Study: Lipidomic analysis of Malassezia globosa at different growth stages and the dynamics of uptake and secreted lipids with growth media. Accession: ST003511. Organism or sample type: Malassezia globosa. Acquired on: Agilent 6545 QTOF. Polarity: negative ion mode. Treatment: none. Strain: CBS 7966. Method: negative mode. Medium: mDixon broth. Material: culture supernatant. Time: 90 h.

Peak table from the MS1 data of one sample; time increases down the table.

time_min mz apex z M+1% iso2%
19.24 1537.356 9.7e2 1 93 -
19.25 415.321 1.7e3 - - -
19.25 257.937 9.6e2 - - -
19.26 118.996 2.1e3 - - -
19.27 157.014 2.2e3 - - -
19.28 163.004 1.4e3 - - -
19.28 162.007 9.6e2 - - -
19.29 312.173 1.2e3 - - -
19.30 235.022 1.5e3 - - -
19.31 335.013 1.1e3 - - -
19.33 175.004 2.4e3 - - -
19.34 175.021 9.5e2 - - -
19.35 216.017 1.0e3 - - -
19.35 458.318 9.4e2 - - -
19.36 104.001 9.7e2 - - -
19.36 104.997 2.0e3 - - -
19.36 490.318 1.2e3 - - -
19.37 558.331 1.1e3 - - -
19.39 132.013 1.6e3 - - -
19.39 201.055 1.2e3 - - -
19.39 312.173 1.0e3 - - -
19.40 206.014 1.5e3 - - -
19.41 429.304 1.8e3 - - -
19.41 201.022 1.5e3 - - -
19.41 472.386 9.1e2 - - -
19.41 1157.171 1.2e3 - - -
19.41 168.836 1.1e3 - - -
19.43 248.024 9.1e2 - - -
19.43 173.006 9.1e2 - - -
19.43 1158.170 1.4e3 1 115 -
19.44 460.315 2.0e3 - - -
19.44 461.330 1.3e3 - - -
19.46 219.051 1.3e3 - - -
19.46 190.019 1.6e3 - - -
19.47 247.062 9.9e2 - - -
19.47 501.327 9.3e2 - - -
19.48 204.018 1.9e3 - - -
19.48 248.971 1.2e3 - - -
19.48 309.175 1.0e3 - - -
19.48 192.014 1.0e3 - - -
19.48 529.323 9.4e2 - - -
19.48 712.580 9.3e2 - - -
19.49 782.567 2.1e3 - - -
19.49 559.327 1.3e3 1 41 -
19.50 118.000 1.1e3 - - -
19.50 428.307 1.0e3 - - -
19.51 532.320 1.3e3 - - -
19.51 160.009 1.0e3 - - -
19.51 769.621 1.0e3 - - -
19.51 785.571 9.8e2 - - -
19.52 714.581 1.6e3 - - -
19.52 102.005 1.1e3 - - -
19.53 173.009 1.1e3 - - -
19.53 501.308 1.0e3 - - -
19.53 201.023 1.5e3 - - -
19.53 501.320 1.2e3 - - -
19.53 518.327 9.9e2 - - -
19.54 784.568 2.0e3 - - -
19.55 186.957 9.7e2 - - -
19.56 472.315 1.2e3 - - -
19.56 235.023 1.1e3 - - -
19.56 502.324 9.5e2 - - -
19.56 133.010 1.5e3 - - -
19.56 443.319 1.0e3 - - -
19.57 262.039 9.5e2 - - -
19.60 530.321 1.9e3 - - -
19.60 462.314 1.3e3 - - -
19.60 128.001 1.0e3 - - -
19.61 172.831 1.1e3 - - -
19.61 559.329 1.0e3 - - -
19.61 149.004 1.0e3 - - -
19.62 1451.340 1.1e3 1 59 63
19.62 248.969 9.5e2 - - -
19.62 246.066 9.2e2 - - -
19.62 207.011 1.3e3 - - -
19.63 461.331 9.6e2 - - -
19.63 219.029 1.0e3 - - -
19.66 216.016 1.0e3 - - -
19.66 503.321 1.2e3 - - -
19.66 148.008 9.1e2 - - -
19.67 217.013 9.7e2 - - -
19.68 309.176 1.1e3 - - -
19.68 501.308 1.0e3 - - -
19.69 1308.296 9.6e2 - - -
19.70 1421.293 2.0e3 1 93 -
19.71 185.011 1.0e3 - - -
19.71 1419.294 2.1e3 1 96 -
19.71 1423.292 1.2e3 1 57 -
19.71 297.048 1.2e3 - - -
19.72 233.009 1.9e3 - - -
19.72 187.004 2.3e3 - - -
19.73 204.997 1.9e3 - - -
19.73 290.055 1.3e3 - - -
19.73 447.314 9.8e2 1 47 -
19.73 231.014 9.2e2 - - -
19.73 134.895 1.3e3 - - -
19.73 218.052 1.3e3 - - -
19.74 204.001 1.1e3 - - -
19.74 1036.992 9.3e2 - - -
19.74 542.322 9.2e2 - - -
